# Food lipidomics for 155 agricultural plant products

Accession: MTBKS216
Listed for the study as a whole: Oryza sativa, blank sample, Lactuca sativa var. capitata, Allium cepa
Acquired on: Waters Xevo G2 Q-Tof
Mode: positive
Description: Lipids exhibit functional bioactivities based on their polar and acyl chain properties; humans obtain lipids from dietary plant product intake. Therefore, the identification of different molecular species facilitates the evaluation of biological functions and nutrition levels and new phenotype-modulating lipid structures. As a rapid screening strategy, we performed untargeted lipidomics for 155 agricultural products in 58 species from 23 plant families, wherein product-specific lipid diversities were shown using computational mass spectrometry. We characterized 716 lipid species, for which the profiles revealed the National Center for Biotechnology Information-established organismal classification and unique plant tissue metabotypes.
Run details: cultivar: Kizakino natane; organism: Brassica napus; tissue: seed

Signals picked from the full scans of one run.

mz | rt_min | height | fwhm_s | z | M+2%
293.1700 | 12.00 | 3.6e2 | 2 | - | -
447.3372 | 12.00 | 3.6e2 | 1 | - | -
444.4039 | 12.01 | 8.4e2 | 11 | - | -
1068.9857 | 12.01 | 7.4e2 | 2 | 1 | -
167.0389 | 12.01 | 6.6e2 | 2 | - | -
346.2725 | 12.01 | 5.0e2 | 2 | - | -
836.7661 | 12.01 | 4.0e2 | 6 | - | -
877.7934 | 12.01 | 3.5e2 | 1 | - | -
267.1581 | 12.01 | 3.4e2 | 3 | - | -
1042.9549 | 12.01 | 1.5e3 | 1 | - | -
518.2879 | 12.01 | 5.5e2 | 2 | - | -
393.2906 | 12.01 | 5.4e2 | 3 | - | -
328.2618 | 12.01 | 3.5e2 | 1 | - | -
449.3292 | 12.02 | 7.1e2 | 2 | - | -
144.9844 | 12.02 | 3.4e2 | 6 | - | -
421.3164 | 12.02 | 3.4e2 | 3 | - | -
796.7407 | 12.02 | 7.7e2 | 3 | - | -
428.3847 | 12.02 | 7.3e2 | 2 | - | -
808.7322 | 12.02 | 5.9e2 | 2 | - | -
400.3432 | 12.02 | 5.1e2 | 3 | - | -
127.1136 | 12.02 | 4.0e2 | 2 | - | -
824.7741 | 12.02 | 3.6e2 | 1 | - | -
329.0030 | 12.02 | 3.5e2 | 3 | - | -
279.1598 | 12.03 | 1.5e3 | 8 | - | -
230.2495 | 12.03 | 4.1e2 | 2 | - | -
115.0753 | 12.03 | 3.8e2 | 2 | - | -
421.3326 | 12.03 | 5.7e2 | 2 | - | -
797.7336 | 12.03 | 4.6e2 | 1 | - | -
244.1880 | 12.03 | 3.9e2 | 2 | - | -
477.3688 | 12.03 | 8.8e2 | 4 | - | -
195.1223 | 12.03 | 8.2e2 | 3 | - | -
1044.9730 | 12.03 | 4.2e2 | 2 | - | -
792.7105 | 12.03 | 3.9e2 | 2 | - | -
768.7135 | 12.03 | 3.5e2 | 2 | - | -
151.0977 | 12.04 | 1.3e3 | 35 | - | -
346.2811 | 12.04 | 6.4e2 | 2 | - | -
182.1891 | 12.04 | 4.7e2 | 3 | - | -
229.2019 | 12.04 | 3.9e2 | 3 | - | -
327.2523 | 12.04 | 3.6e2 | 1 | - | -
156.1181 | 12.04 | 3.4e2 | 2 | - | -
902.8161 | 12.04 | 9.2e2 | 7 | - | -
519.2898 | 12.04 | 5.9e2 | 8 | - | -
904.8198 | 12.04 | 5.4e2 | 3 | - | -
782.7261 | 12.04 | 4.5e2 | 6 | - | -
237.1855 | 12.04 | 4.3e2 | 2 | - | -
822.7353 | 12.04 | 3.7e2 | 2 | - | -
125.9309 | 12.04 | 3.5e2 | 3 | - | -
111.0926 | 12.05 | 9.9e2 | 1 | - | -
449.3343 | 12.05 | 9.8e2 | 2 | - | -
1068.9684 | 12.05 | 6.9e2 | 2 | - | -
823.7552 | 12.05 | 3.5e2 | 2 | - | -
902.8356 | 12.05 | 6.2e2 | 3 | - | -
405.2592 | 12.05 | 4.8e2 | 3 | - | -
122.1273 | 12.05 | 3.3e2 | 4 | - | -
400.3512 | 12.06 | 7.7e2 | 3 | - | -
393.2972 | 12.06 | 5.7e2 | 3 | - | -
267.1439 | 12.06 | 5.0e2 | 7 | - | -
401.2059 | 12.06 | 4.1e2 | 1 | - | -
135.1032 | 12.06 | 3.9e2 | 4 | - | -
1004.9548 | 12.06 | 7.4e2 | 3 | - | -
338.3402 | 12.06 | 6.0e2 | 7 | - | -
199.1677 | 12.06 | 5.7e2 | 4 | - | -
1017.9478 | 12.06 | 4.3e2 | 1 | - | -
898.7939 | 12.07 | 6.3e2 | 3 | - | -
117.0916 | 12.07 | 5.2e2 | 7 | - | -
810.7273 | 12.07 | 5.0e2 | 3 | - | -
1044.9956 | 12.07 | 4.3e2 | 6 | - | -
796.7122 | 12.07 | 7.2e2 | 2 | - | -
920.9192 | 12.07 | 3.8e2 | 5 | - | -
836.7464 | 12.07 | 3.6e2 | 3 | - | -
427.3728 | 12.07 | 1.7e3 | 3 | - | -
1043.9780 | 12.07 | 1.0e3 | 4 | - | -
156.1145 | 12.07 | 4.2e2 | 4 | - | -
418.2267 | 12.08 | 9.7e2 | 2 | - | -
849.7736 | 12.08 | 6.3e2 | 1 | - | -
824.7675 | 12.08 | 4.8e2 | 4 | - | -
183.1051 | 12.08 | 4.4e2 | 5 | - | -
185.1144 | 12.08 | 4.2e2 | 2 | - | -
393.2896 | 12.08 | 4.0e2 | 4 | - | -
151.0936 | 12.08 | 7.8e2 | 3 | - | -
421.3266 | 12.08 | 4.6e2 | 2 | - | -
157.1337 | 12.08 | 4.2e2 | 3 | - | -
293.1690 | 12.09 | 8.8e2 | 1 | - | -
237.1694 | 12.09 | 7.9e2 | 5 | - | -
485.4230 | 12.09 | 7.3e2 | 4 | - | -
796.7629 | 12.09 | 6.4e2 | 1 | - | -
450.3354 | 12.09 | 5.7e2 | 1 | - | -
428.3823 | 12.09 | 5.5e2 | 3 | - | -
903.8160 | 12.09 | 5.5e2 | 6 | - | -
811.7501 | 12.09 | 3.6e2 | 2 | - | -
1044.9489 | 12.09 | 6.7e2 | 2 | - | -
309.2311 | 12.09 | 5.8e2 | 3 | - | -
1030.9650 | 12.09 | 3.7e2 | 4 | - | -
901.7907 | 12.09 | 3.7e2 | 2 | - | -
397.2953 | 12.09 | 3.3e2 | 2 | - | -
449.3434 | 12.10 | 7.8e2 | 1 | - | -
226.1775 | 12.10 | 4.2e2 | 4 | - | -
171.1314 | 12.10 | 4.1e2 | 4 | - | -
433.3247 | 12.10 | 4.0e2 | 2 | - | -
401.2220 | 12.10 | 3.5e2 | 2 | - | -
